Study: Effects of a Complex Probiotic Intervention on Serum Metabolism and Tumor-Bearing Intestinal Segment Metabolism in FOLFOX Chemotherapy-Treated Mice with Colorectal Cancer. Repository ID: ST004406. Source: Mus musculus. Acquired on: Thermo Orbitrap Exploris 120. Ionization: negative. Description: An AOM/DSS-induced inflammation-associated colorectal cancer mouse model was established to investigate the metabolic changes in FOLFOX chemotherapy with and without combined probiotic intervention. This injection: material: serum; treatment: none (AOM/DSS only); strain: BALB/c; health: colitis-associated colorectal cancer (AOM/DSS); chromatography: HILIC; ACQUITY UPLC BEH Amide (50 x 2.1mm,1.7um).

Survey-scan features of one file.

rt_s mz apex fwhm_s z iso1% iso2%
173 382.046 6.1e4 3 - - -
174 492.118 9.6e5 4 1 17 -
174 555.152 5.3e5 4 1 22 -
174 646.046 4.1e5 3 - - -
174 242.077 2.1e5 3 - - -
174 474.108 1.6e5 3 - - -
174 106.980 1.2e5 4 - - -
174 307.138 1.2e5 5 - - -
174 379.067 1.1e5 5 - - -
174 617.132 9.5e4 3 - - -
174 125.006 1.7e6 5 - - -
174 332.078 1.4e6 3 2 22 -
174 286.976 1.0e6 5 - - -
174 286.059 8.4e5 4 - - -
174 125.004 7.7e5 5 - - -
174 403.101 7.0e5 5 1 11 -
174 281.995 5.7e5 6 - - -
174 396.004 2.9e5 3 - - -
174 491.122 2.8e5 4 - - -
174 543.014 2.0e5 3 - - -
174 81.953 1.7e5 5 - - -
174 128.007 8.3e4 3 - - -
174 114.019 8.1e4 4 - - -
174 173.081 8.0e4 7 - - -
174 171.102 7.9e4 44 - - -
174 188.055 6.1e4 7 - - -
175 181.028 1.5e6 3 - - -
175 125.024 1.1e6 11 1 8 -
175 206.009 6.7e5 3 - - -
175 211.038 4.9e5 3 - - -
175 484.132 4.8e5 3 - - -
175 99.045 2.7e5 4 - - -
175 221.983 2.6e5 6 - - -
175 116.928 1.8e5 11 - - -
175 425.109 1.4e5 10 - - -
175 288.973 1.4e5 4 - - -
175 459.294 1.4e5 4 - - -
175 338.010 1.3e5 7 - - -
175 435.295 1.2e5 4 - - -
175 81.034 1.1e5 9 - - -
175 88.012 1.0e5 9 - - -
175 325.097 1.0e5 8 - - -
175 142.050 1.0e5 6 - - -
175 163.024 7.3e4 14 - - -
175 434.237 4.2e4 6 - - -
176 546.170 1.5e6 4 - - -
176 95.013 1.4e6 4 1 6 -
176 221.065 9.4e5 10 1 11 -
176 326.108 8.2e5 3 - - -
176 83.013 7.9e5 4 - - -
176 128.034 6.1e5 5 - - -
176 73.029 6.0e5 11 - - -
176 173.056 4.3e5 10 - - -
176 274.139 4.1e5 3 - - -
176 268.066 3.6e5 3 - - -
176 226.082 3.5e5 5 - - -
176 97.029 3.4e5 11 - - -
176 344.133 3.3e5 3 - - -
176 103.003 3.3e5 11 - - -
176 195.050 3.3e5 10 - - -
176 115.039 3.0e5 10 - - -
176 88.004 2.8e5 3 - - -
176 116.035 2.6e5 3 - - -
176 205.051 2.2e5 12 - - -
176 269.247 2.2e5 70 - - -
176 75.008 2.0e5 18 - - -
176 87.045 2.0e5 4 - - -
176 363.998 1.9e5 7 - - -
176 321.066 1.8e5 3 - - -
176 203.022 1.5e5 28 - - -
176 72.993 1.4e5 2 - - -
176 281.239 1.4e5 5 - - -
176 261.058 1.3e5 2 - - -
176 309.279 1.2e5 15 - - -
176 174.992 1.1e5 7 - - -
176 261.045 9.6e4 3 - - -
176 321.079 8.8e4 4 - - -
176 299.097 8.5e4 3 - - -
176 165.005 8.2e4 2 - - -
176 379.972 8.2e4 3 - - -
176 642.089 7.9e4 16 - - -
176 191.055 6.7e4 4 - - -
176 267.082 3.2e5 3 - - -
176 299.005 3.1e5 4 - - -
176 172.061 3.0e5 5 - - -
176 87.019 2.8e5 3 - - -
176 105.019 2.2e5 5 - - -
176 304.150 2.1e5 3 - - -
176 309.063 1.9e5 9 - - -
176 185.056 1.6e5 7 - - -
176 202.071 1.6e5 10 - - -
176 401.074 1.4e5 4 - - -
176 158.045 1.2e5 7 - - -
176 133.014 1.0e5 12 - - -
176 134.045 1.0e5 4 - - -
176 236.104 1.0e5 6 - - -
176 223.019 8.8e4 5 - - -
176 199.010 8.7e4 7 - - -
176 342.129 8.3e4 5 - - -
176 285.082 8.2e4 3 - - -
176 285.270 8.2e4 60 - - -
176 325.075 7.2e4 3 - - -
176 305.022 5.9e4 3 - - -
177 303.231 1.0e6 86 - - -
177 326.144 5.4e5 3 - - -
177 155.001 1.8e5 46 - - -
177 381.007 1.3e5 4 - - -
177 314.063 1.2e5 5 - - -
177 183.028 7.6e4 3 - - -
178 146.965 1.4e6 2 - - -
178 208.984 3.5e5 4 - - -
178 102.056 2.3e5 3 - - -
178 452.081 2.0e5 3 - - -
178 302.071 1.6e5 5 - - -
178 119.975 9.9e4 6 - - -
178 136.862 6.3e4 3 - - -
178 325.124 6.2e4 3 - - -
178 162.982 5.5e4 5 - - -
178 224.958 5.3e4 3 - - -
178 129.055 5.2e4 5 - - -
178 297.279 4.0e4 13 - - -
178 341.082 9.5e5 4 1 12 -
178 274.060 4.3e5 3 - - -
178 245.113 2.1e5 3 - - -
178 325.087 1.9e5 6 - - -
178 323.133 1.6e5 3 - - -
178 258.082 1.5e5 2 - - -
178 217.082 1.4e5 4 - - -
178 204.087 1.3e5 3 - - -
178 365.088 1.3e5 4 - - -
178 134.864 1.1e5 6 - - -
178 254.014 9.5e4 3 - - -
178 125.899 9.4e4 7 - - -
178 398.122 8.0e4 3 - - -
178 219.976 5.3e4 3 - - -
178 255.249 4.6e4 13 - - -
178 380.099 4.4e4 3 - - -
178 126.904 4.0e4 3 - - -
178 157.086 2.6e4 3 - - -
179 199.037 1.4e6 3 - - -
179 198.074 2.0e5 3 - - -
179 143.991 8.1e4 3 - - -
179 117.068 6.3e4 4 - - -
179 95.025 3.5e4 4 - - -
180 736.914 3.3e5 3 - - -
180 766.924 3.2e5 3 2 75 -
180 378.240 1.1e5 11 - - -
180 335.078 8.9e4 8 - - -
180 252.061 3.1e4 3 - - -
180 390.293 2.5e4 4 - - -
180 769.948 2.3e5 3 2 87 -
180 739.938 2.2e5 3 - - -
180 162.939 2.1e5 4 - - -
180 135.029 1.0e5 9 - - -
181 180.066 8.9e5 3 1 22 -
181 528.277 6.0e5 3 - - -
181 277.072 4.0e5 4 - - -
181 225.060 1.5e5 6 - - -
181 263.058 7.9e4 5 - - -
182 278.087 6.8e5 5 1 11 -
182 177.040 3.9e5 5 - - -
182 189.066 3.5e5 6 1 10 -
182 188.082 3.3e5 5 - - -
182 260.076 2.3e5 5 - - -
182 217.022 2.3e5 5 - - -
182 278.042 2.1e5 3 - - -
182 218.021 2.1e5 3 - - -
182 179.038 2.1e5 4 - - -
182 223.081 1.9e5 3 - - -
182 237.060 1.1e5 3 - - -
182 370.170 1.0e5 3 - - -
182 380.256 6.4e4 12 - - -
182 376.019 4.5e4 3 - - -
182 690.784 4.3e4 6 - - -
182 239.059 3.6e4 7 - - -
182 509.861 3.4e4 7 - - -
182 449.936 3.0e4 5 - - -
183 506.886 1.6e6 3 1 14 34
183 646.873 1.4e6 3 1 15 -
183 310.933 1.3e6 3 1 6 20
183 686.808 1.3e6 3 1 17 50
183 187.000 1.1e6 3 - - -
183 588.832 1.0e6 3 1 11 41
183 784.785 8.4e5 3 1 24 57
183 253.092 8.0e5 3 - - -
183 410.001 6.7e5 3 - - -
183 271.105 6.4e5 3 - - -
183 87.008 5.5e5 4 - - -
183 142.974 5.4e5 3 - - -
183 507.978 5.0e5 3 - - -
183 246.020 5.0e5 3 - - -
183 604.863 4.7e5 3 1 16 48
183 744.850 4.7e5 3 - - -
183 434.946 4.5e5 3 - - -
183 337.053 4.1e5 3 - - -
183 244.058 4.0e5 3 - - -
183 119.016 3.9e5 4 - - -
183 336.969 3.9e5 3 - - -
183 128.071 3.8e5 3 - - -
183 226.048 3.5e5 3 - - -
